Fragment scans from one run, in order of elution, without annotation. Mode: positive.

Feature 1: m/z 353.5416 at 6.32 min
m/e:
118.9652, 167.1942, 187.1043, 218.1745, 233.8915, 273.7285, 275.3244, 278.2910, 281.3402, 282.2388, 288.3259, 289.0021, 293.2510, 294.2654, 295.2707, 300.1361, 313.2715, 313.3765, 331.3978, 335.1906, 337.2267, 351.0999, 351.3845, 351.7901
Abund:
17, 13, 22, 15, 2, 17, 3, 8, 19, 12, 14, 17, 100, 23, 15, 16, 18, 15, 16, 13, 12, 11, 15, 13

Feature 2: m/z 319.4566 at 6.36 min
m/e:
107.1312, 159.1998, 189.1559, 231.0593, 237.1160, 238.1346, 248.2775, 274.8044, 279.3032, 296.1204, 301.0418, 317.2428, 317.3819
Abund:
100, 95, 70, 57, 80, 48, 73, 75, 75, 30, 79, 52, 88

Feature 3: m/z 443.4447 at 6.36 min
m/e:
143.0131, 156.9676, 158.1743, 202.1693, 213.9093, 260.2380, 267.2943, 269.0314, 273.2592, 275.2632, 299.3176, 311.3854, 353.1442, 363.4288, 371.3522, 378.2881, 382.3908, 383.1151, 383.3606, 420.4668, 423.5209, 433.4912, 433.9679, 439.8671, 441.4715, 441.5175, 443.4456
Abund:
8, 9, 10, 6, 4, 4, 6, 8, 12, 10, 7, 8, 8, 7, 6, 7, 5, 7, 6, 9, 6, 9, 9, 8, 5, 3, 100

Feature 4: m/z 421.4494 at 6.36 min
m/e:
113.1165, 135.0489, 135.0732, 146.1781, 153.1683, 166.9820, 179.0701, 209.1995, 219.7442, 238.0087, 241.2900, 252.2573, 256.8075, 260.7874, 266.7999, 272.7659, 289.0834, 301.1627, 309.3517, 329.3741, 342.2594, 342.3846, 342.6866, 342.9594, 343.3317, 364.0285, 365.3314, 375.1860, 381.2047, 392.3128, 398.3556, 401.3724, 421.4525
Abund:
29, 4, 26, 26, 29, 24, 29, 28, 9, 21, 33, 18, 4, 24, 33, 29, 19, 14, 29, 41, 13, 24, 19, 12, 14, 34, 26, 13, 38, 12, 24, 22, 100

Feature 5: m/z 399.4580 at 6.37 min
m/e:
97.1180, 133.1567, 136.8206, 142.1468, 151.1720, 163.8387, 163.9227, 171.9382, 196.1279, 218.1980, 231.2106, 232.9146, 253.7706, 289.2661, 310.1293, 319.7505, 319.9783, 321.8109, 322.2252, 333.1378, 339.2137, 344.8047, 347.3150, 397.4107
Abund:
100, 71, 81, 44, 81, 56, 52, 67, 81, 69, 88, 12, 67, 27, 50, 40, 29, 44, 35, 81, 46, 83, 12, 67

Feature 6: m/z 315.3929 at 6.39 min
m/e:
103.8848, 133.0545, 135.0709, 147.1905, 149.1042, 189.8764, 204.1636, 244.0991, 247.0278, 247.1404, 257.3181, 273.2756, 280.3353, 284.1638, 288.8059, 293.2573, 295.8875, 313.2848, 313.3524
Abund:
60, 94, 100, 63, 96, 12, 19, 42, 88, 19, 60, 62, 52, 83, 10, 87, 58, 100, 87

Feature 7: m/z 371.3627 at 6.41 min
m/e:
117.1037, 126.0457, 151.0825, 180.2006, 193.1407, 235.1744, 237.9137, 243.1481, 256.2155, 258.9399, 271.8319, 283.3258, 284.8658, 289.2524, 328.2828, 333.7674, 339.7271, 343.7111, 355.1647, 357.3433, 361.1226, 369.2669, 369.3335, 369.4539
Abund:
60, 38, 7, 53, 85, 62, 62, 23, 60, 52, 16, 55, 8, 59, 49, 58, 51, 58, 56, 34, 69, 93, 51, 100

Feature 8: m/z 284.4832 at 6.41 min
m/e:
135.1524, 136.9513, 145.1564, 223.8903, 239.1708, 239.2293, 244.2043, 245.0602, 266.3282, 282.2855
Abund:
80, 75, 82, 50, 98, 84, 100, 52, 64, 66

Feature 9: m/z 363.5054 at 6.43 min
m/e:
133.1388, 139.0506, 195.1289, 215.1255, 217.1527, 227.0564, 237.1595, 266.1427, 271.8930, 275.1476, 275.2499, 281.7482, 301.1416, 302.1473, 321.3125, 347.0386, 357.2656, 358.1952, 361.2293, 361.3314, 361.4297
Abund:
74, 77, 75, 91, 47, 83, 28, 100, 72, 74, 25, 28, 58, 30, 77, 55, 45, 25, 32, 66, 32

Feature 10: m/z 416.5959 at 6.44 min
m/e:
93.0731, 94.1145, 135.0766, 136.9221, 202.1224, 244.1539, 253.1807, 265.9058, 290.0988, 295.2832, 296.1146, 297.2764, 297.3108, 298.3032, 306.9879, 307.8671, 333.1378, 333.8227, 335.1473, 337.1903, 340.0719, 342.9621, 347.1276, 349.2179, 351.1538, 357.9504, 370.1634, 373.1670, 374.1593, 387.1797, 410.2050, 414.2732, 414.9904
Abund:
64, 26, 38, 42, 43, 38, 43, 6, 48, 22, 21, 100, 15, 19, 20, 33, 56, 12, 33, 16, 29, 34, 18, 37, 37, 29, 15, 36, 35, 23, 29, 26, 33

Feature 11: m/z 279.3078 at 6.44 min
m/e:
121.0253, 122.0277, 125.1310, 149.0234, 149.0456, 149.1306, 150.0267, 205.0822, 206.0879, 221.2238, 246.1041, 249.1538, 277.1414
Abund:
27, 20, 6, 100, 28, 6, 23, 44, 38, 22, 24, 27, 18

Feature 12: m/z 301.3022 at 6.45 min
m/e:
95.1136, 105.1016, 129.1228, 133.0232, 157.0225, 182.0700, 200.2264, 211.2289, 229.0924, 239.3031, 240.2029, 245.1461, 253.8701, 257.3220, 258.1303, 260.7973, 260.9580, 266.3282, 274.2191, 285.3127, 293.1849, 299.2609
Abund:
67, 68, 67, 67, 67, 50, 75, 53, 65, 70, 58, 72, 80, 72, 58, 8, 100, 75, 82, 32, 62, 43

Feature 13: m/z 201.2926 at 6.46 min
m/e:
161.0301, 169.9873, 183.0137, 183.2211, 188.1236
Abund:
84, 74, 64, 46, 100

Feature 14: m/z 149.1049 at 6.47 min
m/e:
114.9964, 115.8452, 120.1401, 122.0607, 124.0031, 124.1405, 132.1067, 133.9950, 147.1316
Abund:
33, 8, 38, 32, 9, 26, 41, 32, 100

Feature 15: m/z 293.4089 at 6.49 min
m/e:
90.9639, 113.9881, 117.1331, 140.8305, 148.0005, 197.1885, 226.1213, 235.1921, 241.8530, 253.8879, 289.3440
Abund:
47, 71, 92, 12, 71, 80, 27, 100, 20, 80, 35

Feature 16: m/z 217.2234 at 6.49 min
m/e:
76.8110, 76.9087, 77.5664, 79.7747, 79.7942, 156.2254, 160.5688, 163.2812, 164.3434, 217.2195
Abund:
12, 5, 12, 18, 3, 13, 9, 4, 13, 100

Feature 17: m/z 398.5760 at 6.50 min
m/e:
151.1771, 159.0842, 172.0478, 194.9284, 207.2236, 234.0915, 253.2382, 279.0205, 289.0630, 301.3011, 337.2700, 341.3358, 358.3584, 395.8410, 396.4838
Abund:
100, 74, 11, 81, 80, 91, 80, 19, 61, 72, 98, 65, 76, 46, 93

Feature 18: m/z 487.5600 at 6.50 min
m/e:
105.1259, 113.1186, 133.1647, 135.0825, 146.1732, 151.1820, 155.0733, 157.0699, 159.0516, 186.1893, 203.0617, 213.2142, 217.1262, 239.2784, 241.1107, 242.1134, 257.2702, 259.1251, 260.1513, 267.2682, 275.2796, 317.1470, 334.3558, 338.0417, 365.3246, 370.0072, 402.3818, 406.3922, 408.3807, 419.3981, 424.4143, 432.3523, 465.4409, 485.0912, 485.5541
Abund:
24, 35, 23, 43, 42, 50, 43, 32, 25, 33, 40, 32, 30, 47, 22, 33, 27, 40, 38, 25, 32, 38, 30, 23, 34, 26, 26, 74, 31, 35, 29, 27, 30, 33, 100

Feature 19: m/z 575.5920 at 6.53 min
m/e:
96.0455, 102.0999, 124.1139, 185.8352, 207.8385, 217.9922, 233.1251, 243.1884, 247.1863, 265.2057, 265.2382, 302.2496, 320.2729, 320.9285, 349.2787, 364.2340, 369.3717, 376.3808, 384.3916, 419.3339, 479.3191, 537.9130, 540.6535, 544.9700, 565.2099, 572.1385, 572.5051, 573.3911, 573.5701, 573.9201
Abund:
81, 75, 81, 91, 83, 64, 66, 86, 66, 91, 70, 81, 70, 98, 67, 89, 67, 69, 66, 80, 78, 64, 73, 94, 100, 97, 98, 69, 98, 86

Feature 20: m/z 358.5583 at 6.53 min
m/e:
152.1558, 162.0621, 175.8541, 220.9995, 267.1245, 283.3363, 287.1207, 301.2187, 322.2168, 329.7729, 338.7997, 340.2959, 342.4247, 356.2719
Abund:
100, 81, 77, 79, 77, 74, 21, 87, 47, 26, 87, 85, 91, 55

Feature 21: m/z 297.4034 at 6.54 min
m/e:
131.1250, 153.1639, 182.1694, 182.8711, 220.0479, 227.1207, 251.2957, 257.3221, 259.2794, 270.2462, 276.2264, 279.3105, 281.3090
Abund:
49, 40, 25, 35, 43, 38, 34, 49, 31, 30, 59, 100, 31

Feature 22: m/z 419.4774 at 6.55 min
m/e:
142.9923, 207.1562, 225.0770, 262.2971, 268.9849, 271.2646, 277.2924, 283.3412, 284.3437, 293.1508, 298.3585, 298.9649, 299.2644, 299.3711, 308.0515, 319.3191, 349.9298, 353.8720, 354.1112, 368.1526, 376.4271, 384.2980, 399.4205, 400.3517, 404.3354, 409.0188, 416.0842, 416.4893, 417.2704, 417.3598, 417.3882, 417.4919, 417.7014
Abund:
28, 24, 20, 15, 27, 19, 24, 42, 64, 15, 34, 21, 22, 26, 25, 15, 15, 24, 20, 34, 18, 24, 18, 20, 22, 12, 10, 100, 24, 21, 25, 56, 9

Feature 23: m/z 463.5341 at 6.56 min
m/e:
99.1080, 101.9412, 127.1496, 177.1628, 191.0665, 199.1269, 203.1997, 216.8156, 217.1615, 224.0213, 257.2646, 261.1670, 278.8754, 279.2644, 348.0116, 353.1162, 363.2207, 369.2952, 376.9717, 381.3622, 383.2220, 384.2941, 388.3503, 395.3820, 397.0298, 401.2720, 403.7314, 407.2630, 424.2219, 431.7972, 443.3279, 443.4619, 445.3960, 461.4113, 461.4770, 461.9645
Abund:
71, 69, 97, 64, 66, 67, 71, 67, 53, 86, 50, 47, 74, 72, 57, 78, 50, 64, 57, 74, 71, 74, 60, 67, 74, 47, 64, 69, 66, 72, 95, 52, 74, 93, 100, 88

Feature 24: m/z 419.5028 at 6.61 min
m/e:
133.1532, 135.0732, 183.2032, 209.2282, 211.2483, 268.7801, 293.3083, 299.1592, 309.1486, 309.3306, 315.1687, 316.1306, 327.1491, 334.3085, 336.0539, 363.3528, 366.6839, 376.4514, 387.8943, 399.4209, 417.4439, 419.5002
Abund:
11, 10, 11, 7, 11, 15, 9, 6, 9, 11, 6, 8, 8, 4, 11, 12, 3, 5, 11, 10, 8, 100

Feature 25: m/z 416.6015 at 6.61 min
m/e:
131.0692, 136.0836, 142.1349, 232.2528, 256.7213, 257.3116, 262.2743, 312.1514, 319.2666, 327.0879, 347.3669, 353.8626, 360.0219, 373.0455, 373.1214, 373.4031, 375.1743, 375.3440, 377.2938, 392.3837, 395.3580, 414.5066
Abund:
71, 50, 75, 74, 68, 53, 100, 43, 29, 38, 47, 59, 75, 38, 47, 47, 59, 47, 44, 28, 66, 51

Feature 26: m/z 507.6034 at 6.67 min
m/e:
112.0464, 124.0826, 144.0788, 146.9012, 177.1106, 186.0943, 210.1092, 212.1272, 221.1439, 233.9226, 244.0855, 246.1103, 249.9553, 258.2557, 277.7977, 278.0332, 304.2365, 305.1534, 309.2711, 310.0951, 310.2843, 326.9007, 377.2139, 385.1895, 401.1438, 421.2194, 449.1385, 455.3418, 457.3268, 467.2133, 467.8156, 468.2849, 493.3530, 493.4635, 505.7205
Abund:
56, 59, 62, 41, 100, 51, 54, 48, 57, 45, 47, 56, 35, 66, 39, 38, 40, 50, 92, 46, 50, 39, 44, 47, 62, 45, 36, 39, 36, 40, 43, 36, 40, 45, 40

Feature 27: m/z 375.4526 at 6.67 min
m/e:
152.0853, 169.1939, 175.0266, 208.0664, 209.0837, 217.8864, 222.0385, 224.7626, 267.2703, 283.1527, 287.9642, 299.6760, 309.9900, 313.7357, 332.7075, 336.1753, 355.2339, 371.9112, 373.1017, 373.1670, 373.2785, 373.9131
Abund:
8, 77, 42, 80, 29, 71, 58, 42, 57, 55, 14, 18, 48, 54, 100, 57, 62, 32, 52, 45, 85, 48

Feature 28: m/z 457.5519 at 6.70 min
m/e:
133.1219, 170.1300, 231.1452, 232.1841, 244.2260, 255.2417, 299.0131, 309.2717, 334.0437, 336.4157, 339.0598, 344.1023, 362.8188, 367.3474, 374.3097, 410.3399, 418.0390, 419.4113, 420.2880, 424.3852, 424.8820, 429.3526, 432.3688, 437.3521, 446.9470, 451.7941, 454.4205, 454.8915, 455.3118, 455.3920
Abund:
46, 48, 33, 48, 66, 51, 33, 38, 46, 41, 41, 40, 52, 29, 40, 56, 36, 32, 33, 51, 100, 52, 56, 36, 46, 44, 47, 33, 28, 51

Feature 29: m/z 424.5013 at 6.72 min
m/e:
118.8717, 133.1774, 221.1964, 309.1519, 330.4016, 335.4060, 336.1282, 369.0577, 378.1408, 381.2514, 386.4417, 422.0133, 422.3409, 422.6514, 424.5030
Abund:
100, 82, 57, 61, 93, 71, 62, 55, 64, 57, 64, 79, 75, 59, 80

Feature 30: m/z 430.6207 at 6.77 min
m/e:
111.1423, 115.0835, 159.0499, 179.0336, 188.9132, 195.0433, 203.1619, 208.0218, 219.0466, 221.7679, 227.0798, 229.1914, 254.1143, 273.2275, 281.9684, 342.2278, 363.1270, 375.0874, 380.7092, 386.2437, 399.9281, 420.8892, 421.4733, 428.3782
Abund:
87, 72, 87, 68, 65, 59, 83, 83, 63, 91, 91, 100, 68, 68, 59, 83, 67, 85, 70, 59, 81, 93, 67, 63

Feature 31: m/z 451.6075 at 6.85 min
m/e:
109.9281, 111.8689, 124.1429, 133.1556, 135.0732, 142.1633, 149.1577, 155.1798, 177.2046, 207.0058, 222.2532, 265.3064, 283.3226, 284.3232, 301.7742, 350.1545, 359.3009, 383.3939, 385.3824, 386.3912, 393.4133, 407.8338, 447.3664, 447.4843, 449.4779, 449.5412
Abund:
48, 54, 47, 48, 53, 53, 40, 58, 100, 37, 37, 41, 33, 33, 34, 57, 41, 70, 44, 31, 37, 17, 24, 14, 43, 40

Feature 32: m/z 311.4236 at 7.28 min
m/e:
82.9393, 199.0832
Abund:
100, 70

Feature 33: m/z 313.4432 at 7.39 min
m/e:
112.0000, 125.8632, 135.0660, 146.1416, 155.1817, 181.9110, 185.2169, 249.3068, 250.1749, 286.0276, 292.8366, 311.3095
Abund:
29, 31, 79, 13, 58, 24, 100, 31, 66, 69, 84, 77

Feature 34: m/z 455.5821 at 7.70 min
m/e:
95.1043, 108.0269, 171.9850, 183.8636, 239.3028, 289.1880, 297.3131, 299.3310, 299.3586, 344.8154, 378.8840, 389.6991, 392.6830, 402.2496, 406.4439, 413.4922, 423.5041, 424.0081, 424.5025, 427.1902, 432.0126, 436.4545, 445.4275, 450.4529, 451.0360
Abund:
81, 55, 72, 42, 73, 100, 52, 50, 66, 48, 84, 55, 50, 36, 39, 53, 66, 92, 69, 31, 67, 36, 27, 23, 39

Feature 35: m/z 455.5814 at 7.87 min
m/e:
80.9897, 91.1043, 212.9524, 222.1640, 244.0267, 317.3133, 337.7669, 353.4094, 363.3486, 370.8495, 390.4066, 391.4258, 393.7525, 401.3839, 414.4964, 443.0447, 453.1773, 453.5375
Abund:
93, 83, 37, 100, 44, 20, 39, 54, 54, 35, 70, 50, 50, 74, 81, 56, 56, 70

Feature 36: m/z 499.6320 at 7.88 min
m/e:
138.0992, 151.1745, 184.9961, 210.7768, 227.0739, 227.1548, 229.0816, 257.1518, 269.1192, 271.1277, 350.0388, 363.1211, 369.4403, 380.3964, 400.1288, 406.4118, 433.9922, 447.0503, 463.4973, 464.4104, 479.5350, 481.5901, 485.9283, 496.0805, 497.5774, 497.6555
Abund:
27, 10, 77, 45, 100, 77, 58, 65, 8, 73, 44, 31, 52, 61, 63, 61, 65, 50, 48, 18, 89, 61, 76, 27, 52, 48

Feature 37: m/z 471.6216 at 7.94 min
m/e:
121.0774, 129.1214, 135.0846, 137.1349, 211.1555, 248.9330, 263.0515, 266.1108, 268.3003, 271.1265, 370.3169, 372.6761, 373.9182, 384.2452, 387.8076, 431.4832, 448.0524, 469.5285
Abund:
62, 42, 39, 46, 40, 54, 27, 81, 48, 100, 45, 50, 43, 31, 37, 44, 23, 39

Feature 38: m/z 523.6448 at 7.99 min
m/e:
107.1454, 108.0228, 185.0069, 211.2047, 212.8943, 244.1206, 247.1307, 267.2689, 269.2760, 317.8453, 340.0606, 381.8379, 424.1637, 447.7449, 448.7900, 450.4443, 452.5462, 468.0418, 484.9547, 499.1573, 499.5760, 499.6510, 499.9113, 500.2696, 500.5777, 504.0562, 507.6866, 512.5775, 520.8614, 521.6344, 522.0385, 523.6446
Abund:
4, 5, 5, 4, 5, 3, 4, 4, 3, 4, 4, 4, 4, 4, 4, 5, 5, 6, 7, 5, 10, 6, 12, 5, 6, 4, 4, 6, 4, 7, 8, 100

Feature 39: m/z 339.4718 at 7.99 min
m/e:
135.0777, 135.0939, 147.1567, 240.2798, 255.0560, 266.2894, 268.1862, 271.1179, 271.2752, 337.2842
Abund:
63, 68, 93, 89, 100, 53, 18, 53, 63, 60

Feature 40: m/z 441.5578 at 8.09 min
m/e:
141.0690, 218.2271, 220.8369, 246.9805, 271.1375, 307.1359, 310.7321, 324.3970, 363.7129, 366.2110, 369.2911, 403.1123, 423.3730, 428.7465, 435.7894, 436.1717, 439.2156, 439.4033, 439.4617, 439.4909
Abund:
67, 79, 54, 38, 41, 62, 69, 34, 80, 39, 48, 44, 64, 69, 38, 43, 43, 57, 100, 43

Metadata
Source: Homo sapiens
Mass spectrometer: maXis
Study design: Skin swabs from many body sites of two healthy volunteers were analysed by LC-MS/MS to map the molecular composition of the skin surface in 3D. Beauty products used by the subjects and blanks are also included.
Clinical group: healthy
Method: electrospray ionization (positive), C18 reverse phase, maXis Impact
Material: skin swab
Extract: ethanol-water (1:1)
Dataset: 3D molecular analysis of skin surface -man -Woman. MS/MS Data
